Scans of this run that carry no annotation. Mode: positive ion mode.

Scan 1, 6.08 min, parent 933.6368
> peak(319.1976, 808)
> peak(320.1928, 121)
> peak(337.2047, 999)
> peak(338.2063, 177)
> peak(343.2241, 111)
> peak(355.2146, 598)
> peak(356.2170, 224)
> peak(635.4552, 908)
> peak(636.4585, 492)
> peak(867.4102, 117)

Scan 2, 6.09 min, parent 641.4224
> peak(109.0973, 41)
> peak(207.1045, 42)
> peak(219.2070, 42)
> peak(229.0533, 52)
> peak(321.2349, 68)
> peak(343.2213, 999)
> peak(344.2212, 240)
> peak(479.2766, 45)
> peak(507.2287, 43)
> peak(639.4044, 165)

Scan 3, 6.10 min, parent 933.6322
> peak(319.1947, 862)
> peak(337.2048, 690)
> peak(338.2061, 367)
> peak(343.2180, 514)
> peak(355.2145, 495)
> peak(617.4480, 238)
> peak(635.4529, 999)
> peak(636.4584, 288)
> peak(637.4521, 232)
> peak(641.4835, 153)

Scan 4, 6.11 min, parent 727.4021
> peak(161.0093, 494)
> peak(215.0931, 453)
> peak(311.1897, 525)
> peak(323.1076, 618)
> peak(343.2210, 999)
> peak(369.2464, 453)
> peak(466.2486, 494)
> peak(536.3234, 464)
> peak(663.4464, 700)
> peak(682.4020, 484)

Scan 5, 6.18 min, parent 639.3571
> peak(127.0340, 220)
> peak(298.0922, 206)
> peak(315.1657, 206)
> peak(343.2188, 999)
> peak(344.2303, 211)
> peak(361.1840, 211)
> peak(517.3317, 272)
> peak(537.5822, 230)
> peak(574.9710, 225)
> peak(629.8622, 220)

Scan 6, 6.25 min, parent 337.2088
> peak(149.0940, 999)
> peak(166.0959, 152)
> peak(177.1240, 387)
> peak(194.1268, 503)
> peak(209.1313, 116)
> peak(222.1580, 136)
> peak(223.1320, 222)
> peak(263.1591, 415)
> peak(269.1367, 124)
> peak(319.2193, 338)

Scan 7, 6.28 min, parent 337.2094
> peak(149.0930, 999)
> peak(150.0972, 85)
> peak(194.1262, 233)
> peak(209.1125, 92)
> peak(223.1322, 189)
> peak(235.1274, 92)
> peak(263.1592, 146)
> peak(292.2306, 80)
> peak(319.2254, 162)
> peak(320.2261, 88)

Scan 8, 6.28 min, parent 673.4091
> peak(159.0782, 107)
> peak(173.0542, 105)
> peak(245.1112, 109)
> peak(295.0692, 97)
> peak(341.2061, 315)
> peak(359.1594, 107)
> peak(359.2176, 999)
> peak(360.2167, 325)
> peak(361.2299, 109)
> peak(473.3610, 99)

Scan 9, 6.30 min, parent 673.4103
> peak(145.0980, 82)
> peak(215.1029, 79)
> peak(216.1092, 124)
> peak(228.1146, 79)
> peak(245.1096, 87)
> peak(257.1100, 255)
> peak(258.1159, 93)
> peak(341.2103, 86)
> peak(359.2173, 999)
> peak(360.2163, 273)

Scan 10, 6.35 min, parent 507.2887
> peak(129.0671, 917)
> peak(177.1062, 901)
> peak(187.0298, 721)
> peak(190.9969, 754)
> peak(199.1177, 835)
> peak(204.9246, 721)
> peak(337.2043, 835)
> peak(382.2018, 754)
> peak(411.2271, 835)
> peak(463.2527, 999)

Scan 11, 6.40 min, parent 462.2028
> peak(147.0787, 375)
> peak(147.8096, 257)
> peak(162.0913, 506)
> peak(164.1030, 320)
> peak(177.0922, 999)
> peak(213.0650, 337)
> peak(250.1763, 477)
> peak(305.0067, 236)
> peak(394.2409, 232)
> peak(396.2437, 464)

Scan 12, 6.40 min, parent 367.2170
> peak(166.0904, 97)
> peak(177.1246, 308)
> peak(207.1001, 999)
> peak(208.1037, 150)
> peak(229.0772, 98)
> peak(249.1268, 72)
> peak(319.2235, 385)
> peak(320.2221, 82)
> peak(321.2346, 77)
> peak(365.1755, 67)

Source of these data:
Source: Cyanobacteria
Acquired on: maXis
Preparation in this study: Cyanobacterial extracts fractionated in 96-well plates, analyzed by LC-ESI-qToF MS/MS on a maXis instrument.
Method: LC-ESI-qToF MS/MS, maXis
Project: Cyanobacteria
